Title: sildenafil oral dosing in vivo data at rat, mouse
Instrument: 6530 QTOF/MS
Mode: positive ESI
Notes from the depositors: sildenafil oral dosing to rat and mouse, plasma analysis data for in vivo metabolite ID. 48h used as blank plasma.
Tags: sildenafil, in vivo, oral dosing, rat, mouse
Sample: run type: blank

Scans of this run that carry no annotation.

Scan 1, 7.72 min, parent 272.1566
Top (above 60% of base peak): 121.0940 111.0428 101.0570 107.0795 172.9551 | High (25-60%): 109.0638 137.0563 111.0682 144.9549 105.0726 147.1134 110.9863 123.1147 142.0257 118.9213 119.0886 128.8686 110.0677 116.9678 122.9409 159.1173 101.0932

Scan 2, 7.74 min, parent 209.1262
Top (above 60% of base peak): 107.0493 105.0331 | High (25-60%): 129.9314 119.0880 102.9911 110.0926 128.9543 122.0628 114.0903 104.0479 177.0277 193.8639 101.9651 134.8843 132.0789 115.0534 | Mid (5-25%): 105.0786 114.1126 136.0724 137.0591 107.9282 103.0124

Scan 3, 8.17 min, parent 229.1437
Top (above 60% of base peak): 100.9300 | High (25-60%): 109.0635 118.9218 | Mid (5-25%): 109.0945 190.0869 134.8858 128.0613 120.9510 114.0340 105.0630 138.9333 160.0671 122.9454 162.9779 120.9743 135.8672 166.8972 184.1151 176.9596 177.0593 123.0738 120.0973

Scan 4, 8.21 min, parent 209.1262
Top (above 60% of base peak): 106.0279 135.0429 | High (25-60%): 106.0573 118.0616 134.8939 112.9838 105.0710 107.0419 123.0647 107.0716 111.0581 102.0299 141.0571 | Mid (5-25%): 111.0338 116.9873 105.0349 144.0869 154.0757 129.0618 123.1158 152.0552 107.1180

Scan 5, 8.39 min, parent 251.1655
Top (above 60% of base peak): 105.0692 | High (25-60%): 134.8905 129.0650 149.0847 107.0787 119.0921 123.0817 143.0796 153.0618 121.0680 206.8665 181.0682 104.0111 | Mid (5-25%): 128.9427 136.9324 116.9775 100.0115 122.9657 122.1108 152.8967 115.0484 101.0057

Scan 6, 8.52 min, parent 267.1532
Top (above 60% of base peak): 109.0645 117.0630 164.1354 | High (25-60%): 105.0688 140.8924 162.0811 115.0489 134.0593 108.9952 149.9956 116.9828 111.0731 136.8727 150.0418 112.9721 135.0697 126.9318 105.0918 178.0578 136.9190 146.0868 133.0986

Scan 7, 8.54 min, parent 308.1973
Top (above 60% of base peak): 196.1333 123.0711 | High (25-60%): 123.0504 197.1307 128.9415 114.0516 138.0884 113.0777 121.0794 214.8530 | Mid (5-25%): 113.9348 135.0774 108.8964 119.0225 134.0644 138.9747 264.8035 231.8487 132.9400 149.9260 207.0975 108.9127

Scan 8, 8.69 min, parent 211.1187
Top (above 60% of base peak): 119.0884 131.9309 115.0454 | High (25-60%): 127.0250 121.9734 129.0654 177.0609 121.0824 118.1382 128.0586 123.0817 135.0658 144.0424 118.9671 121.9416 127.0465 104.0501 | Mid (5-25%): 185.0654 105.0674 131.9764 129.0939 116.0653

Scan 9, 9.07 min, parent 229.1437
Top (above 60% of base peak): 100.9315 109.0640 101.9433 | High (25-60%): 109.0985 115.0565 123.0750 134.8931 107.0452 140.9563 128.0640 | Mid (5-25%): 131.9270 128.9424 101.0405 107.0895 102.9557 173.1000 108.9827 151.0519 159.0968 113.1029 120.9470 111.0939

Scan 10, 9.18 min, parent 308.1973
Top (above 60% of base peak): 196.1329 | High (25-60%): 149.0907 107.0826 | Mid (5-25%): 197.1370 129.0606 111.0789 123.0743 133.0604 101.0591 160.9140 204.8937 148.9037 144.9304 109.0639 107.0475 122.1076 118.9165 179.0809 123.1160 107.1059 159.1026 204.9706

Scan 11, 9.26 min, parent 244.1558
Top (above 60% of base peak): 107.0809 109.0641 105.0671 | High (25-60%): 124.0795 104.0471 119.0838 111.0409 157.1058 120.9536 121.0586 135.0748 117.0621 125.0967 123.1259 100.9387 155.0845 113.9703 103.0465 123.0816 106.0693 | Mid (5-25%): 121.9850 125.1167

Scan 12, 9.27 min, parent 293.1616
Top (above 60% of base peak): 123.0646 147.0250 172.0805 107.9698 161.1033 143.0832 | High (25-60%): 160.0249 109.0665 152.9079 191.8720 158.0641 162.0984 123.1135 107.0788 119.0848 130.0244 121.0365 191.9001 120.0498 178.8690 212.8648 178.9421

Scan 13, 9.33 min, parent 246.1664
Top (above 60% of base peak): 100.9280 120.0875 107.0833 105.0685 | High (25-60%): 111.0861 109.0696 121.9064 123.0781 118.0697 134.8888 151.1196 121.0888 186.1177 165.0402 122.0613 142.9486 | Mid (5-25%): 119.0779 122.9724 135.0816 148.1109 148.9034 146.0913

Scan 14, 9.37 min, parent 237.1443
Top (above 60% of base peak): 105.0676 123.0777 121.0879 | High (25-60%): 146.0572 112.9873 107.0806 139.0518 164.0425 166.0649 120.0464 118.9232 140.0494 115.0627 116.9920 110.0664 107.0039 142.0678 130.0241 127.0666 132.9391 218.8739 106.0680

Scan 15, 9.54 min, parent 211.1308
Top (above 60% of base peak): 109.0629 198.0834 120.9576 105.0762 128.0273 | High (25-60%): 133.9083 104.9552 109.0262 134.0930 121.0701 152.0616 119.0801 106.0356 107.0481 184.1013 167.0858 156.0396 106.0617 | Mid (5-25%): 105.8566 118.9850 120.9856 198.1696

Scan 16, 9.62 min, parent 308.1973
Top (above 60% of base peak): 196.1319 | High (25-60%): 118.0800 111.9804 109.0764 111.0499 119.0794 175.0748 111.0777 124.1089 123.0778 203.0563 105.0313 166.9019 138.0560 182.0560 117.0681 124.0790 | Mid (5-25%): 139.0621 101.0591 177.0296 120.0441 175.9687

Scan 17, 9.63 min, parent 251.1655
Top (above 60% of base peak): 123.0787 116.9877 117.0730 107.0843 105.0678 134.8865 105.0316 139.0737 | High (25-60%): 149.0952 116.0585 118.9287 175.0680 133.0903 176.0590 117.0079 119.0821 164.0359 102.9275 108.0773 117.8461 136.1102 149.0231

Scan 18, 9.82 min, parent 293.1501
Top (above 60% of base peak): 123.0815 114.9553 134.8870 100.9164 136.9202 105.0672 150.9199 | High (25-60%): 145.0426 123.0522 102.9967 132.0101 178.1172 138.1086 248.0948 165.1220 160.9556 111.0427 136.0415 130.9953 142.0852 190.9064 | Mid (5-25%): 121.0360

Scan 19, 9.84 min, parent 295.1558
Top (above 60% of base peak): 136.9304 109.0655 153.0525 121.0832 | High (25-60%): 136.1015 130.9223 114.9566 221.0670 130.0076 175.1126 105.0790 140.9008 111.1022 148.0757 125.0984 114.9765 111.0520 102.9738 107.0855 129.0636 140.0432 101.0361

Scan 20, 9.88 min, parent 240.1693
Top (above 60% of base peak): 110.0954 155.1168 | High (25-60%): 123.0786 116.9951 100.9296 103.0553 105.0689 113.9622 112.9640 120.9563 120.0896 100.9653 195.1477 119.0804 123.1161 144.0044 | Mid (5-25%): 131.0485 121.0525 112.0935 118.9271 124.9719 107.0798

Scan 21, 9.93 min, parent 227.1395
Top (above 60% of base peak): 109.0657 100.9288 100.9473 105.0714 107.0759 | High (25-60%): 106.0686 134.8941 123.0796 111.0853 106.9485 119.0845 138.9005 121.0994 115.0525 | Mid (5-25%): 111.8831 110.1049 120.9474 111.1129 143.0895 116.9962 121.1355 158.1076

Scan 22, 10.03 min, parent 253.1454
Top (above 60% of base peak): 123.0825 | High (25-60%): 105.0710 119.0876 137.0988 129.0647 116.9915 125.0569 111.0371 109.0620 131.0822 161.0920 102.9785 | Mid (5-25%): 161.0553 138.0981 116.0602 133.0594 111.0716 133.0908 121.0576 135.0814 121.0942 131.1198

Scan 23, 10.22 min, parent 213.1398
Top (above 60% of base peak): 122.9481 105.0734 123.0794 | High (25-60%): 172.0477 119.0823 103.0562 107.0490 130.0708 111.0763 133.9215 131.9315 | Mid (5-25%): 167.0594 134.8933 107.0798 133.9499 145.9438 110.0594 103.0788 168.0860 113.9459 120.9526 120.0120

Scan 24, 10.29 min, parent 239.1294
Top (above 60% of base peak): 110.0942 106.0694 126.1260 | High (25-60%): 102.9822 116.9936 112.9705 119.0872 192.0572 105.0711 119.0124 104.0463 110.0576 138.9607 168.0382 123.0821 155.1141 109.0575 108.0518 133.0795 126.1450 134.1029 193.0472

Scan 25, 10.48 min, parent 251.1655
Top (above 60% of base peak): 107.0806 105.0686 | High (25-60%): 137.0876 193.0990 103.0570 100.9261 149.0837 143.0835 116.9922 136.9229 132.0818 130.0644 | Mid (5-25%): 190.1184 163.0878 109.0550 134.8869 118.9250 159.0939 116.0609 236.1112 148.1094 126.9458

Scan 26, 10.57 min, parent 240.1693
Top (above 60% of base peak): 110.0956 | High (25-60%): 112.9635 113.9656 115.9812 123.0775 108.0536 116.9942 | Mid (5-25%): 120.9550 134.8875 129.0690 124.0416 109.0717 124.0627 225.0904 100.9361 105.0732 164.0749 108.9685 141.8826 150.0200 150.9128 137.1154

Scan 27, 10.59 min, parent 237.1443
Top (above 60% of base peak): 123.0783 | High (25-60%): 103.0512 116.9916 122.0320 121.0190 110.0991 120.9531 164.0495 136.9352 118.0799 150.0994 | Mid (5-25%): 141.0601 107.9320 118.9254 137.0593 148.0958 164.1010 131.0479 181.9798 138.9218 122.9492 194.1053

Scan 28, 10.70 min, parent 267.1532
Top (above 60% of base peak): 134.8878 107.0823 121.0994 146.0169 116.9952 | High (25-60%): 147.1147 152.8954 147.0840 105.0690 111.0829 125.0565 109.0617 156.0864 122.9672 136.9261 123.0782 151.9057 121.0543 111.0527 120.9840 154.0384 109.0270

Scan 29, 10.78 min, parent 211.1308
Top (above 60% of base peak): 120.9512 109.0613 139.0450 131.9304 109.0857 110.9942 | High (25-60%): 111.0766 133.0788 122.9396 119.0837 105.0261 103.0492 184.1029 105.0681 107.0673 130.0539 106.0637 131.0515 104.9589 157.0616 141.0775 120.9835

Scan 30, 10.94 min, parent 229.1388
Top (above 60% of base peak): 109.0622 102.9587 109.0974 120.9523 144.0736 | High (25-60%): 115.0661 107.0805 137.0992 132.9003 100.9298 123.0748 144.0483 113.9635 118.0835 162.9034 101.0093 114.9487 105.0730 129.0654 168.0860 101.9506 | Mid (5-25%): 134.8846

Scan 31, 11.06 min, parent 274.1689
Top (above 60% of base peak): 174.9474 107.0892 113.0569 111.0401 113.9636 | High (25-60%): 110.9740 172.9544 123.0777 119.0911 105.0765 148.9121 134.8884 113.0917 152.9003 174.9762 193.1204 144.9697 109.0672 107.0471 125.1005 108.0934 203.1009

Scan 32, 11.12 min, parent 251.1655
Top (above 60% of base peak): 105.0672 148.9118 116.9951 105.0289 | High (25-60%): 130.0758 129.0650 158.1118 103.0591 113.9635 119.0826 111.0395 171.0073 133.0592 120.0509 134.8923 210.0784 150.1283 144.0963 179.0790 102.9285 157.0268 132.0862

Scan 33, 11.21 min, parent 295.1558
Top (above 60% of base peak): 109.0639 128.0071 105.0701 | High (25-60%): 111.0775 137.9734 145.0942 134.8931 152.9051 119.0800 158.1010 135.0226 148.9028 105.0270 204.8794 145.9093 146.0666 103.0635 225.0976 111.0986 186.0614 148.9286 101.0142

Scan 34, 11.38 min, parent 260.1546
Top (above 60% of base peak): 100.9295 109.0672 105.0666 123.0799 112.9654 | High (25-60%): 227.8688 121.1003 130.9801 140.9114 167.0678 100.9678 140.9561 174.9511 209.1437 124.0806 108.9838 144.9979 109.0976 144.0871 113.9716 146.9590 138.9722

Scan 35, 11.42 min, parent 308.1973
Top (above 60% of base peak): 196.1361 | High (25-60%): 123.0761 101.0585 124.0635 | Mid (5-25%): 144.9297 140.9379 144.0966 100.9151 116.9623 152.9008 280.0365 107.0800 192.0959 100.9624 153.0574 256.0771 113.0730 143.0839 111.0822 196.1972 148.9053 121.0980

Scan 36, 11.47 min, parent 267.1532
Top (above 60% of base peak): 105.0688 100.9292 131.0904 | High (25-60%): 111.0850 175.1218 137.0592 151.0523 144.0822 107.0093 122.0661 139.0753 105.0160 152.9252 135.0718 119.0830 176.0303 119.0111 122.0975 147.0766 109.0626 210.1904 107.0786

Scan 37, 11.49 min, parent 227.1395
Top (above 60% of base peak): 100.9376 105.0687 107.0946 109.0632 | High (25-60%): 131.9234 123.0763 115.0429 107.0499 173.9946 144.9566 153.0611 129.9578 165.9450 100.9887 102.9732 121.0953 | Mid (5-25%): 128.0566 152.8942 109.1013 104.0668 105.0983 118.9168

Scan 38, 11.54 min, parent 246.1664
Top (above 60% of base peak): 107.0825 100.9294 109.0606 119.0847 121.0875 | High (25-60%): 125.0540 150.0557 162.0880 111.0813 102.9068 134.0950 123.0774 104.0543 116.9204 144.9118 173.1210 109.0935 159.0896 116.9888 136.0719 110.1049 120.9303

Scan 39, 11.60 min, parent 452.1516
Top (above 60% of base peak): 149.0573 | High (25-60%): 121.0641 | Mid (5-25%): 165.0549 113.0226 150.0629 137.0553 148.0437 436.1314 213.0942 290.0373 138.0587 227.0552 119.0431 376.0204 222.1287 149.1335 124.0635 145.0519 141.0060 246.7689 149.1677 | Low (below 5%): 191.0992

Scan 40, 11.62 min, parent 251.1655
Top (above 60% of base peak): 105.0680 116.9882 119.0808 | High (25-60%): 107.0835 123.0789 169.1041 | Mid (5-25%): 115.0583 136.9269 117.0705 106.9949 144.9072 118.9160 110.0557 107.9274 133.0748 160.1154 115.0807 183.0845 105.1394 110.0771 121.0863 128.0398

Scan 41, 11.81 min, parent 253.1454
Top (above 60% of base peak): 105.0678 | High (25-60%): 119.0787 144.0900 123.0765 142.0765 112.0449 | Mid (5-25%): 107.0865 131.0833 109.0618 131.0407 129.0683 121.1062 111.0519 128.0591 130.0771 124.0554 118.0666 161.0861 116.9930 171.9664 136.0770 106.0733

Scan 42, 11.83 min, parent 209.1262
Top (above 60% of base peak): 105.0662 105.0310 | High (25-60%): 102.9931 115.0532 105.0962 136.0584 194.0499 103.0577 | Mid (5-25%): 110.0698 105.9594 124.0529 121.0872 118.0818 127.0656 196.1005 120.9559 128.0519 119.0710 122.9387 108.0872 119.0524 168.0645

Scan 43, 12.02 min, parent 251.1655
Top (above 60% of base peak): 116.9905 117.0685 | High (25-60%): 133.1008 144.0721 129.0643 105.0692 119.0838 188.0261 145.0805 143.9079 150.9280 162.9268 128.0520 135.0844 107.0759 | Mid (5-25%): 130.9855 122.0677 160.1097 103.0513 192.0539 150.0901 121.0603

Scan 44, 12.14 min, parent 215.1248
Top (above 60% of base peak): 109.0976 117.0639 105.0754 | High (25-60%): 129.0731 100.9602 122.9308 135.0821 177.0948 107.0692 107.0449 141.1808 106.0718 113.0680 118.9172 | Mid (5-25%): 131.9286 115.0612 121.1159 115.1024 144.0473 107.8957 119.0799 190.0727

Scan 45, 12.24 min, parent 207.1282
Top (above 60% of base peak): 107.0588 103.0161 100.0316 122.0922 | High (25-60%): 150.0920 126.0411 103.0447 152.0589 108.0800 202.9215 167.0466 122.0532 131.0557 119.0645 134.1082 123.0789 134.9835 102.0059 107.9269 | Mid (5-25%): 130.0686 110.0317 162.1451

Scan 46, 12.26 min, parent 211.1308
Top (above 60% of base peak): 123.0689 | High (25-60%): 131.0779 109.9484 140.0527 102.9024 119.0814 106.0637 139.0465 111.0396 127.0554 | Mid (5-25%): 115.0437 114.0342 105.0298 108.0822 134.8864 112.0939 116.0448 105.0721 152.8889 117.0628 147.0782 110.9493

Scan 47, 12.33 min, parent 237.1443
Top (above 60% of base peak): 105.0643 123.0825 128.0586 121.0666 | High (25-60%): 140.0478 129.0650 136.8961 170.1102 155.1170 111.0812 121.0957 130.0323 166.0681 111.1048 148.1030 101.9640 115.0480 145.0964 120.9419 107.0841 108.0575 196.1008

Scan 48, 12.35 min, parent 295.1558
Top (above 60% of base peak): 124.0822 123.0853 156.9088 118.9366 179.9195 136.9324 144.0379 111.0404 153.0481 | High (25-60%): 121.0533 200.0833 125.0517 148.8372 153.0120 104.9936 122.0928 202.9279 147.1144 105.0725 129.0736 109.0603 147.0123

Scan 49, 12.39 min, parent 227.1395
Top (above 60% of base peak): 100.9424 109.0625 107.0867 | High (25-60%): 123.0829 116.0621 132.9802 102.9782 105.0674 101.9586 147.0586 144.0773 150.9824 124.0733 103.9857 116.9913 122.9469 121.0683 | Mid (5-25%): 140.9493 149.1029 103.0513 152.9038 121.0902

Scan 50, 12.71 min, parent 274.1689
Top (above 60% of base peak): 172.9573 114.9458 | High (25-60%): 174.9542 124.0844 105.0689 160.1073 120.9535 111.0396 151.1087 146.9516 144.9568 137.0891 109.0640 142.9424 226.1240 233.8049 107.0835 140.9141 | Mid (5-25%): 113.9694 157.1063 111.0717 119.0843

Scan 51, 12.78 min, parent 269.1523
Top (above 60% of base peak): 107.0836 100.9333 105.0678 | High (25-60%): 129.0665 134.8921 111.0812 133.0595 138.9582 152.9053 109.0674 119.0062 104.0514 117.0620 139.1107 111.0413 | Mid (5-25%): 146.0686 130.9091 149.1242 147.1070 123.0981 135.1149 132.0773

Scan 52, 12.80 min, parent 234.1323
Top (above 60% of base peak): 134.8897 | High (25-60%): 136.8888 107.0752 | Mid (5-25%): 110.0972 100.9495 121.0804 135.1059 102.9900 136.9099 139.0705 105.0810 128.0623 152.9025 119.0916 144.0854 191.0594 116.9814 132.9389 115.0551 127.0046 175.9171 117.0555

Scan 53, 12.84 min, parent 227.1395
Top (above 60% of base peak): 109.0618 107.0826 123.0794 115.0618 | High (25-60%): 119.0845 117.0699 106.0679 147.1135 108.0754 153.0531 100.9599 109.0902 105.0672 136.0875 135.0827 103.0554 151.9770 | Mid (5-25%): 130.0239 102.9579 161.0012 118.9765 116.9917

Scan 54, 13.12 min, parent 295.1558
Top (above 60% of base peak): 111.0814 111.0507 | High (25-60%): 137.1011 115.9642 133.0992 146.0503 197.1126 115.9844 116.0437 146.0874 118.9287 | Mid (5-25%): 132.8945 171.9310 131.0479 128.9459 111.9666 136.9236 199.0075 120.9477 171.0828 174.9789 204.0923

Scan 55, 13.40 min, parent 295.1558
Top (above 60% of base peak): 124.0836 111.0409 108.0967 123.0721 151.1185 160.9402 107.9460 109.0612 | High (25-60%): 129.0636 146.0681 164.0490 187.0719 119.0840 174.1318 125.0897 122.0789 162.0644 215.0518 188.9095 133.8916 111.0736 121.0268

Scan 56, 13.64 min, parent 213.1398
Top (above 60% of base peak): 107.0822 154.0469 134.8903 170.0490 117.0723 186.0841 123.0783 109.9598 105.0708 109.0670 131.9277 | High (25-60%): 125.0871 120.9910 109.9790 177.0583 122.9341 122.0448 100.9595 103.0531 134.9198 111.9677 127.0114

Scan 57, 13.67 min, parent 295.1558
Top (above 60% of base peak): 135.1145 105.0737 175.1167 | High (25-60%): 134.8973 119.0811 136.9254 125.0614 238.1221 133.1101 177.0463 165.0891 146.1012 108.0872 130.9186 113.9636 117.0684 110.0738 159.0519 176.0437 152.9411 140.9035 118.9180

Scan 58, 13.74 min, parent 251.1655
Top (above 60% of base peak): 115.0524 | High (25-60%): 123.0710 105.0669 119.0852 134.8949 122.0631 116.9974 137.0903 114.9965 123.1200 107.0920 103.0561 143.9709 144.0825 121.0984 | Mid (5-25%): 152.8975 181.0352 151.0515 148.9180 136.9904 101.9807 191.0166

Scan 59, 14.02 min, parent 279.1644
Top (above 60% of base peak): 131.0899 134.8968 116.9981 136.9183 113.9020 172.8578 136.0733 109.0971 119.0934 124.0792 129.0712 152.8967 118.9902 | High (25-60%): 105.0702 120.9126 123.0766 114.9794 151.0843 113.9224 107.0672 199.1039 122.0699

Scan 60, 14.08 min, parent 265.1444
Top (above 60% of base peak): 107.0831 105.0688 181.0234 120.0863 130.9894 201.0766 193.0466 104.0539 123.0839 118.9269 151.0500 134.9402 120.9525 | High (25-60%): 132.9121 131.9149 128.0580 145.9106 102.9969 149.0972 114.9453 135.0822 130.0690
